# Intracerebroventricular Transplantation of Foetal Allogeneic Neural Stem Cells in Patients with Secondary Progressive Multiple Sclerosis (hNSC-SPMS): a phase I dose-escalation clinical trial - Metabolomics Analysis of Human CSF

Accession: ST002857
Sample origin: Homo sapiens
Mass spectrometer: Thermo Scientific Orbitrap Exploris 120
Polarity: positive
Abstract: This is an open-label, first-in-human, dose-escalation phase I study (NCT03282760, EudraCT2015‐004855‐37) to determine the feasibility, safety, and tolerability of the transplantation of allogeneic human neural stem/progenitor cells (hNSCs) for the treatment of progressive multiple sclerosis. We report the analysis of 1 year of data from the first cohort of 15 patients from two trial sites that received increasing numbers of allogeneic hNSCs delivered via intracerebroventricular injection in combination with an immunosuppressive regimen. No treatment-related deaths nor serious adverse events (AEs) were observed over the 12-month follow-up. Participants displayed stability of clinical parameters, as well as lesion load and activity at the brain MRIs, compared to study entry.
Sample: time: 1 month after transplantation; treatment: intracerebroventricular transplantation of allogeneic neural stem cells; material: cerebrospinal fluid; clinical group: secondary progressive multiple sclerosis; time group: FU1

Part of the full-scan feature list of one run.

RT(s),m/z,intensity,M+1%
120,105.5201,4.9e4,-
120,241.1435,4.4e4,-
120,381.1885,4.1e4,-
120,309.2037,6.3e4,-
120,183.1379,5.0e4,-
120,200.1646,4.1e4,-
120,161.0961,3.5e5,-
120,389.2511,8.6e4,-
120,295.1514,8.3e4,-
120,323.1465,7.9e4,-
120,222.1464,7.4e4,-
120,179.1066,6.9e4,-
120,99.0807,6.8e4,-
120,297.1675,6.8e4,-
120,385.1836,3.9e4,-
120,244.1908,5.9e5,13
120,151.1230,3.6e5,-
120,369.2637,1.3e5,-
120,272.2585,1.1e5,-
120,288.2533,8.0e4,-
120,365.1935,7.1e4,-
120,171.1016,6.6e4,-
120,241.1799,4.1e4,-
121,226.1802,5.8e5,-
121,266.1727,3.4e5,-
121,250.6188,1.2e5,-
121,230.1056,1.1e5,-
121,544.3463,9.4e4,-
121,383.2041,8.5e4,-
121,207.0175,7.8e4,-
121,305.1360,5.5e4,-
121,495.2548,4.7e4,-
121,649.1247,4.0e4,-
121,422.3114,2.4e5,24
121,171.1492,2.1e5,-
121,181.1223,5.2e4,-
121,704.2119,5.0e4,-
121,379.1728,4.3e4,-
121,349.1622,4.2e4,-
121,147.9837,2.2e5,-
121,221.1147,6.0e4,-
121,353.1572,4.5e4,-
121,83.0605,2.3e5,-
121,113.0711,2.0e5,-
121,124.0870,8.7e4,-
121,541.1418,6.2e4,-
121,491.0506,5.2e4,-
121,113.5175,5.0e4,-
121,351.1778,4.8e4,-
122,145.0760,3.9e5,-
122,137.1074,1.1e5,-
122,245.2112,6.2e4,-
122,319.1517,4.6e4,-
122,805.2647,3.9e4,-
122,161.0812,3.3e5,-
122,186.1308,2.9e5,12
122,635.1475,1.5e5,-
122,421.2653,7.7e4,-
122,185.1535,5.7e4,-
122,311.1467,4.7e4,-
122,521.1184,3.3e5,42
122,230.2478,3.0e5,-
122,199.1304,1.4e5,-
122,760.5864,1.2e5,-
122,355.1322,9.7e4,-
122,258.1700,7.2e4,-
123,223.0965,3.4e5,-
123,181.0859,1.5e5,-
123,263.1254,1.4e5,-
123,780.2291,1.3e5,-
123,339.1414,7.5e4,-
123,420.2898,6.2e4,-
123,214.2530,4.1e4,-
123,400.8397,3.8e4,-
123,538.1450,6.9e5,44
123,213.1097,6.5e5,10
123,279.0393,6.1e5,-
123,415.0524,5.2e5,24
123,543.1004,3.5e5,-
123,227.2006,2.7e5,-
123,213.1418,1.8e5,-
123,267.1928,1.5e5,-
123,321.1672,9.0e4,-
123,197.1536,5.7e4,-
123,362.8531,4.7e4,-
123,275.2580,4.2e4,-
123,357.0493,2.4e5,-
123,130.5217,1.5e5,-
123,338.2667,1.0e5,-
123,265.1409,1.0e5,-
123,392.2878,9.2e4,-
123,237.1459,6.2e4,-
123,183.9883,5.4e4,-
123,770.6066,4.4e4,-
123,151.1118,4.1e4,-
123,112.5194,4.1e4,-
123,343.2955,2.2e5,-
123,311.1829,1.5e5,-
123,236.1621,1.1e5,-
123,742.1964,1.1e5,-
